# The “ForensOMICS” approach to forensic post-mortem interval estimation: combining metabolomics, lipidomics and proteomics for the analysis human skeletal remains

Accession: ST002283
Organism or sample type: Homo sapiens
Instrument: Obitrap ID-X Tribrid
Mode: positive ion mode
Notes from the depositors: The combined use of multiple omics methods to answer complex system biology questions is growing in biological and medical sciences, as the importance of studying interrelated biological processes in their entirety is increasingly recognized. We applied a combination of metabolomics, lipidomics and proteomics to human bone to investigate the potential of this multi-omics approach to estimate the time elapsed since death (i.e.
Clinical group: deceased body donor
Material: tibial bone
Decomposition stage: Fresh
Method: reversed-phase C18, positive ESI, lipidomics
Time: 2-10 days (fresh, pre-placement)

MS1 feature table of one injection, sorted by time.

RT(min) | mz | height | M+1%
2.03 | 694.4425 | 1.3e6 | 35
2.03 | 394.3543 | 1.3e6 | 24
2.03 | 378.3596 | 1.1e6 | 38
2.03 | 792.5637 | 1.0e6 | 17
2.03 | 418.3544 | 7.8e5 | 26
2.03 | 734.6131 | 7.1e5 | -
2.03 | 518.3372 | 7.0e5 | 28
2.03 | 474.3110 | 5.7e5 | -
2.03 | 443.3366 | 5.2e5 | -
2.03 | 448.3210 | 5.0e5 | 47
2.04 | 458.3235 | 2.2e6 | 48
2.04 | 650.4162 | 1.1e6 | 36
2.04 | 503.3744 | 6.2e5 | 28
2.04 | 414.3231 | 5.5e5 | -
2.05 | 466.4117 | 2.3e6 | 31
2.05 | 830.5486 | 1.3e6 | -
2.05 | 786.5228 | 1.2e6 | 41
2.05 | 584.3598 | 9.2e5 | 53
2.05 | 606.3899 | 8.9e5 | 33
2.05 | 562.3632 | 6.9e5 | -
2.05 | 739.4714 | 4.0e5 | -
2.06 | 908.5533 | 1.9e6 | 59
2.06 | 510.4379 | 1.4e6 | 40
2.06 | 547.4004 | 9.9e5 | -
2.06 | 554.4641 | 5.6e5 | -
2.08 | 864.5272 | 2.5e6 | 49
2.08 | 439.3839 | 7.6e5 | -
2.08 | 540.3335 | 7.3e5 | 36
2.08 | 563.7389 | 4.4e5 | -
2.08 | 459.5282 | 3.7e5 | -
2.10 | 820.5013 | 2.8e6 | 48
2.10 | 791.5592 | 2.4e6 | -
2.10 | 769.5479 | 2.1e6 | -
2.10 | 571.9320 | 1.3e6 | 94
2.10 | 742.4968 | 1.2e6 | 45
2.10 | 856.5911 | 1.0e6 | -
2.10 | 698.4705 | 8.9e5 | 44
2.10 | 814.5770 | 6.4e5 | -
2.10 | 563.0700 | 6.3e5 | -
2.10 | 507.3705 | 6.2e5 | -
2.10 | 576.4122 | 6.2e5 | -
2.10 | 654.4443 | 6.1e5 | -
2.10 | 620.4387 | 5.7e5 | 32
2.10 | 496.3074 | 5.6e5 | -
2.10 | 536.3517 | 5.5e5 | 42
2.10 | 622.1063 | 5.4e5 | -
2.10 | 519.3783 | 4.1e5 | -
2.10 | 794.5640 | 4.0e5 | -
2.10 | 887.6130 | 4.0e5 | -
2.11 | 776.4751 | 2.0e6 | 54
2.11 | 755.5329 | 1.1e6 | -
2.11 | 528.4110 | 9.8e5 | 28
2.11 | 857.5995 | 9.5e5 | -
2.11 | 468.3100 | 8.6e5 | 33
2.11 | 712.5091 | 6.8e5 | -
2.11 | 592.4214 | 5.7e5 | -
2.11 | 748.6284 | 5.6e5 | 51
2.11 | 607.0970 | 4.5e5 | -
2.11 | 524.3761 | 3.9e5 | -
2.11 | 636.4807 | 3.7e5 | -
2.12 | 642.4805 | 6.9e5 | -
2.12 | 762.6439 | 5.2e5 | -
2.12 | 750.5383 | 4.8e5 | -
2.12 | 686.5068 | 4.4e5 | 44
2.15 | 732.4489 | 1.4e6 | 53
2.15 | 598.4538 | 1.0e6 | 26
2.15 | 484.3857 | 9.5e5 | 27
2.15 | 371.3285 | 9.0e5 | 17
2.15 | 575.3780 | 7.5e5 | 46
2.15 | 498.4017 | 6.3e5 | 42
2.15 | 706.5114 | 6.2e5 | 37
2.15 | 619.4042 | 6.1e5 | 41
2.15 | 683.4355 | 5.3e5 | 45
2.15 | 672.4913 | 4.9e5 | -
2.15 | 436.4014 | 4.8e5 | 44
2.15 | 465.3465 | 4.1e5 | -
2.15 | 933.7796 | 4.1e5 | -
2.15 | 727.4624 | 4.1e5 | 41
2.16 | 494.3258 | 2.7e6 | 31
2.16 | 544.3412 | 1.1e6 | 36
2.16 | 480.4277 | 3.9e5 | -
2.17 | 440.3596 | 5.3e5 | 35
2.17 | 864.6266 | 4.5e5 | 50
2.17 | 639.4091 | 4.0e5 | 40
2.18 | 688.4224 | 7.9e5 | 53
2.18 | 531.3515 | 4.5e5 | 49
2.18 | 662.4858 | 3.7e5 | -
2.22 | 527.4008 | 2.6e6 | -
2.22 | 403.2342 | 2.0e6 | 14
2.22 | 510.4015 | 1.0e6 | 27
2.22 | 554.4274 | 7.7e5 | 36
2.22 | 644.3961 | 6.5e5 | 48
2.22 | 618.4591 | 4.8e5 | -
2.22 | 425.2163 | 4.8e5 | 30
2.23 | 732.5484 | 1.3e6 | 45
2.23 | 672.5275 | 1.3e6 | -
2.23 | 776.5744 | 1.2e6 | 43
2.23 | 820.6005 | 7.1e5 | -
2.24 | 971.9890 | 3.7e5 | 60
2.25 | 697.7560 | 7.5e5 | 43
2.25 | 482.3261 | 6.5e5 | 29
2.27 | 438.3441 | 1.5e6 | 24
2.27 | 673.5308 | 4.9e5 | -
2.28 | 466.3755 | 6.9e5 | 40
2.28 | 641.7789 | 5.4e5 | 90
2.28 | 534.0540 | 4.8e5 | -
2.29 | 644.4959 | 2.9e6 | -
2.29 | 688.5221 | 1.9e6 | 40
2.29 | 730.5694 | 1.3e6 | 44
2.29 | 487.5215 | 6.0e5 | 43
2.29 | 422.3494 | 5.8e5 | -
2.29 | 530.4066 | 5.1e5 | -
2.29 | 394.3178 | 4.6e5 | -
2.29 | 377.2915 | 3.9e5 | -
2.30 | 627.4381 | 6.2e5 | -
2.30 | 909.6244 | 4.9e5 | -
2.35 | 463.1323 | 2.8e6 | 33
2.35 | 458.3494 | 2.6e6 | 20
2.35 | 502.3179 | 2.2e6 | 34
2.35 | 371.1029 | 1.6e6 | 27
2.35 | 445.1215 | 1.5e6 | 31
2.35 | 865.5977 | 1.5e6 | 103
2.35 | 568.4017 | 1.3e6 | 89
2.35 | 788.6111 | 1.2e6 | 50
2.35 | 486.3806 | 1.2e6 | 24
2.35 | 835.5875 | 1.1e6 | -
2.35 | 583.0770 | 1.1e6 | 104
2.35 | 645.4995 | 1.0e6 | 24
2.35 | 638.4730 | 9.7e5 | -
2.35 | 579.9295 | 9.5e5 | -
2.35 | 887.6115 | 9.3e5 | 115
2.35 | 563.0699 | 8.8e5 | -
2.35 | 612.4281 | 8.8e5 | 94
2.35 | 858.1019 | 8.4e5 | -
2.35 | 442.3545 | 8.1e5 | -
2.35 | 507.2731 | 7.9e5 | 34
2.35 | 834.6168 | 7.2e5 | -
2.35 | 627.1036 | 7.0e5 | -
2.35 | 597.7525 | 6.8e5 | 154
2.35 | 628.4648 | 6.6e5 | -
2.35 | 400.3436 | 6.3e5 | 30
2.35 | 910.1261 | 6.0e5 | 62
2.35 | 577.7454 | 5.8e5 | -
2.35 | 964.6435 | 5.3e5 | 63
2.35 | 902.1286 | 5.1e5 | 78
2.35 | 436.3648 | 5.1e5 | -
2.35 | 378.3231 | 4.9e5 | -
2.35 | 573.3913 | 4.8e5 | -
2.35 | 642.4802 | 4.6e5 | -
2.35 | 663.7828 | 4.6e5 | 73
2.35 | 716.5174 | 4.5e5 | -
2.35 | 858.6036 | 4.2e5 | -
2.35 | 583.3253 | 4.1e5 | -
2.35 | 686.5069 | 4.0e5 | -
2.35 | 634.4305 | 3.9e5 | 60
2.35 | 550.4207 | 3.8e5 | -
2.35 | 923.6396 | 3.8e5 | -
2.35 | 529.3288 | 3.8e5 | -
2.35 | 397.2963 | 3.6e5 | -
2.36 | 843.5846 | 1.6e6 | 104
2.36 | 846.6524 | 1.1e6 | 45
2.36 | 414.3229 | 7.5e5 | -
2.36 | 980.6239 | 4.1e5 | 41
2.42 | 991.6735 | 8.6e5 | 74
2.42 | 553.7262 | 8.2e5 | 118
2.42 | 920.6159 | 8.0e5 | 81
2.42 | 505.2499 | 5.5e5 | -
2.42 | 478.3310 | 4.9e5 | -
2.42 | 506.3615 | 4.5e5 | -
2.42 | 1013.6555 | 4.5e5 | -
2.42 | 816.6425 | 4.0e5 | -
2.43 | 821.5718 | 2.4e6 | 89
2.43 | 526.3150 | 2.2e6 | 18
2.43 | 814.0764 | 1.8e6 | -
2.43 | 876.5900 | 1.7e6 | 93
2.43 | 898.6029 | 1.5e6 | 111
2.43 | 540.4481 | 1.3e6 | 33
2.43 | 539.0509 | 1.2e6 | 126
2.43 | 524.7099 | 1.2e6 | -
2.43 | 904.6941 | 1.0e6 | 61
2.43 | 901.6273 | 9.1e5 | 56
2.43 | 1017.6889 | 8.7e5 | 75
2.43 | 399.3597 | 7.3e5 | -
2.43 | 548.7293 | 6.8e5 | -
2.43 | 580.2931 | 6.1e5 | 29
2.43 | 674.4637 | 6.1e5 | 54
2.43 | 598.4542 | 5.7e5 | -
2.43 | 398.3280 | 5.3e5 | -
2.43 | 1124.8252 | 5.1e5 | -
2.43 | 858.6027 | 5.0e5 | -
2.43 | 612.4285 | 4.8e5 | -
2.43 | 534.2967 | 4.8e5 | -
2.43 | 554.3944 | 4.6e5 | -
2.43 | 525.0442 | 4.5e5 | -
2.43 | 702.4989 | 4.4e5 | -
2.43 | 942.6298 | 4.3e5 | 140
2.43 | 962.7369 | 4.2e5 | -
2.43 | 482.3712 | 4.0e5 | -
2.43 | 658.4769 | 4.0e5 | -
2.48 | 454.2945 | 9.4e5 | -
2.49 | 402.3594 | 8.1e5 | 29
2.49 | 509.7002 | 6.6e5 | 84
2.49 | 352.3223 | 4.9e5 | -
2.50 | 832.5643 | 2.8e6 | 78
2.50 | 854.5772 | 2.4e6 | 90
2.50 | 548.3724 | 2.1e6 | 31
2.50 | 713.0114 | 1.3e6 | -
2.50 | 615.4884 | 1.3e6 | -
2.50 | 360.3639 | 8.2e5 | 20
2.50 | 877.5934 | 8.2e5 | -
2.50 | 356.3537 | 7.9e5 | -
2.50 | 857.6005 | 7.4e5 | -
2.50 | 808.5709 | 6.8e5 | 54
2.50 | 368.3541 | 6.0e5 | -
2.50 | 834.0690 | 5.5e5 | -
2.50 | 425.3686 | 4.9e5 | -
2.50 | 865.5974 | 4.8e5 | 96
2.50 | 510.4019 | 4.4e5 | -
2.50 | 878.0950 | 4.2e5 | -
2.50 | 372.3489 | 3.9e5 | -
2.50 | 607.7654 | 3.9e5 | -
2.52 | 407.3383 | 3.7e5 | -
2.53 | 668.4838 | 2.9e6 | -
2.53 | 702.5380 | 2.7e6 | -
2.53 | 424.3651 | 2.4e6 | -
2.53 | 810.5512 | 1.8e6 | 115
2.53 | 452.3964 | 1.8e6 | 30
2.53 | 480.3105 | 1.6e6 | 28
2.53 | 814.0764 | 1.6e6 | -
2.53 | 833.5678 | 1.3e6 | -
2.53 | 571.4622 | 1.3e6 | -
2.53 | 496.4225 | 1.2e6 | 30
2.53 | 835.5875 | 1.1e6 | 70
2.53 | 378.3597 | 1.1e6 | -
2.53 | 834.6167 | 1.0e6 | -
2.53 | 510.4380 | 9.5e5 | -
2.53 | 880.1152 | 9.4e5 | -
2.53 | 1124.8263 | 8.2e5 | 59
2.53 | 747.5685 | 7.5e5 | -
2.53 | 804.6064 | 7.4e5 | -
2.53 | 878.6419 | 7.3e5 | -
2.53 | 948.7211 | 7.2e5 | -
2.53 | 876.6636 | 7.1e5 | 27
2.53 | 554.4640 | 6.7e5 | 33
2.53 | 791.5949 | 6.6e5 | -
2.53 | 902.1284 | 6.4e5 | -
2.53 | 1168.8522 | 6.3e5 | 63
2.53 | 672.4913 | 5.5e5 | -
2.53 | 598.4907 | 5.2e5 | -
2.53 | 924.1416 | 4.9e5 | -
2.53 | 1052.7675 | 4.8e5 | -
2.53 | 620.4388 | 4.7e5 | -
2.53 | 993.7496 | 4.7e5 | -
2.53 | 788.6111 | 4.7e5 | -
2.53 | 1081.8037 | 4.6e5 | -
2.53 | 864.6263 | 4.5e5 | -
2.53 | 1037.7765 | 4.5e5 | -
2.53 | 554.4273 | 4.4e5 | -
2.53 | 705.0138 | 4.2e5 | -
2.53 | 357.3488 | 4.2e5 | -
2.53 | 713.5121 | 4.2e5 | -
2.53 | 861.6715 | 4.2e5 | -
2.53 | 629.5043 | 4.1e5 | -
2.53 | 354.4107 | 4.1e5 | -
2.53 | 922.6691 | 4.0e5 | -
2.53 | 1078.8197 | 4.0e5 | -
2.53 | 848.6323 | 4.0e5 | 42
2.53 | 519.0440 | 4.0e5 | -
2.53 | 817.6459 | 3.8e5 | -
2.53 | 965.7192 | 3.7e5 | -
2.53 | 1097.7976 | 3.7e5 | -
2.53 | 761.5485 | 3.6e5 | 38
2.54 | 760.5799 | 5.8e5 | -
2.56 | 380.3389 | 8.0e5 | -
2.56 | 668.9852 | 6.7e5 | -
2.56 | 420.3337 | 6.7e5 | 30
2.57 | 506.3621 | 1.3e6 | 29
2.57 | 408.3701 | 1.3e6 | 27
2.57 | 448.3650 | 9.1e5 | 31
2.57 | 363.3119 | 8.1e5 | 27
2.58 | 788.5382 | 1.5e6 | 93
2.61 | 537.1509 | 1.3e6 | 45
2.61 | 766.5252 | 1.2e6 | 76
2.61 | 556.3985 | 9.8e5 | -
2.61 | 519.1403 | 7.6e5 | 33
2.61 | 716.5537 | 6.3e5 | -
2.61 | 646.9720 | 6.0e5 | -
2.61 | 353.3540 | 5.4e5 | -
2.61 | 665.7984 | 5.3e5 | 177
2.61 | 698.5218 | 4.4e5 | 35
2.61 | 990.1825 | 3.8e5 | -
2.64 | 1184.8470 | 9.6e5 | 66
2.64 | 651.1230 | 5.5e5 | 113
2.65 | 438.2995 | 2.1e6 | 22
2.65 | 744.5122 | 1.3e6 | 62
2.65 | 364.3435 | 9.4e5 | -
2.65 | 636.4477 | 8.3e5 | 96
2.65 | 672.5275 | 7.9e5 | -
2.65 | 945.6535 | 5.6e5 | 122
2.65 | 967.6660 | 4.3e5 | 75
2.65 | 523.3255 | 4.2e5 | -
2.65 | 530.3593 | 4.0e5 | -
2.67 | 518.3703 | 1.4e6 | 39
2.67 | 622.4413 | 6.6e5 | -
2.68 | 1140.8210 | 1.2e6 | 53
2.68 | 722.4991 | 8.3e5 | 74
2.68 | 923.6399 | 7.8e5 | 104
2.68 | 628.5008 | 7.2e5 | -
2.68 | 464.3150 | 7.1e5 | 28
2.69 | 621.7717 | 1.1e6 | 29
2.71 | 622.1064 | 8.8e5 | -
2.71 | 369.3128 | 4.1e5 | -
2.72 | 607.0966 | 1.1e6 | 103
2.72 | 901.6269 | 1.1e6 | 100
2.72 | 1096.7950 | 1.0e6 | 64
2.72 | 700.4856 | 5.9e5 | -
2.72 | 924.6430 | 4.3e5 | -
2.73 | 592.4208 | 1.4e6 | -
2.73 | 584.4744 | 1.1e6 | 30
2.74 | 879.6134 | 1.8e6 | 99
2.74 | 1052.7676 | 1.4e6 | 67
2.75 | 740.5531 | 4.7e5 | 44
2.75 | 428.3748 | 4.1e5 | 35
2.76 | 858.1019 | 2.8e6 | 19
2.76 | 577.7453 | 1.8e6 | 103
2.76 | 592.7551 | 1.7e6 | 58
2.76 | 858.6032 | 1.4e6 | 16
2.76 | 700.9874 | 5.7e5 | 44
2.76 | 678.9740 | 3.6e5 | 48
2.76 | 656.4575 | 3.6e5 | -
2.79 | 857.6002 | 3.0e6 | -
2.79 | 563.0698 | 2.2e6 | 90
2.79 | 533.2809 | 7.0e5 | -
2.79 | 578.7485 | 5.1e5 | 52
2.79 | 678.4726 | 4.9e5 | -
2.79 | 608.3248 | 4.1e5 | -
2.82 | 1008.7414 | 2.7e6 | 54
2.82 | 548.3947 | 2.5e6 | 84
2.82 | 491.8774 | 1.6e6 | -
2.82 | 540.4483 | 1.3e6 | -
2.82 | 703.5415 | 1.1e6 | -
2.82 | 358.3692 | 6.8e5 | 40
2.82 | 696.5272 | 6.7e5 | 58
2.82 | 427.3909 | 5.3e5 | 32
2.82 | 354.3379 | 5.2e5 | -
2.82 | 827.5902 | 4.5e5 | -
2.82 | 660.9873 | 4.5e5 | -
2.82 | 492.3791 | 4.0e5 | -
2.82 | 626.4851 | 4.0e5 | -
2.85 | 920.6891 | 2.6e6 | 55
2.85 | 491.3757 | 2.4e6 | -
2.85 | 815.0789 | 1.0e6 | -
2.85 | 652.5010 | 7.4e5 | -
2.85 | 805.5757 | 5.4e5 | 58
2.86 | 496.4225 | 1.3e6 | -
2.86 | 469.3624 | 1.3e6 | 50
2.87 | 430.3905 | 1.1e6 | 26
2.87 | 510.4379 | 8.9e5 | -
2.87 | 400.3801 | 6.1e5 | -
2.87 | 533.7192 | 2.0e6 | 85
2.87 | 369.3855 | 7.2e5 | 28
2.88 | 519.0441 | 1.5e6 | 95
2.91 | 876.6628 | 2.3e6 | 53
2.91 | 761.5499 | 6.5e5 | 75
2.91 | 504.3689 | 3.8e5 | 117
2.95 | 431.3858 | 2.8e6 | 27
2.95 | 385.3806 | 6.6e5 | 23
2.95 | 740.0399 | 4.0e5 | -
2.95 | 608.4746 | 3.9e5 | -
2.96 | 832.6371 | 2.3e6 | 49
2.96 | 508.3775 | 1.2e6 | 32
2.96 | 684.5419 | 3.7e5 | 47
3.00 | 788.6108 | 2.4e6 | 46
3.00 | 371.1028 | 2.0e6 | 33
3.00 | 408.3699 | 9.4e5 | -
3.00 | 695.5119 | 7.9e5 | 72
3.00 | 717.5239 | 7.0e5 | 72
3.00 | 611.1694 | 6.4e5 | 42
3.00 | 436.4011 | 5.0e5 | 35
3.00 | 739.5383 | 4.5e5 | -
3.00 | 538.3882 | 4.5e5 | -
3.00 | 445.1216 | 4.4e5 | 38
3.02 | 554.4425 | 4.4e5 | 36
3.08 | 431.3858 | 2.6e6 | 26
3.08 | 744.5849 | 1.7e6 | 44
3.08 | 673.4981 | 6.2e5 | 63
3.08 | 651.4854 | 5.5e5 | 81
3.08 | 367.3336 | 4.5e5 | -
3.08 | 536.4077 | 4.1e5 | -
3.12 | 466.3306 | 1.6e6 | 29
3.13 | 700.5585 | 1.0e6 | 42
3.13 | 616.9607 | 9.2e5 | -
3.17 | 799.5592 | 8.7e5 | -
3.17 | 546.4375 | 7.4e5 | 35
3.17 | 629.4713 | 7.2e5 | 46
3.17 | 519.3732 | 6.9e5 | -
3.17 | 557.4463 | 6.8e5 | -
3.17 | 601.4726 | 6.5e5 | 24
3.17 | 844.0863 | 6.5e5 | -
3.17 | 607.4590 | 6.1e5 | -
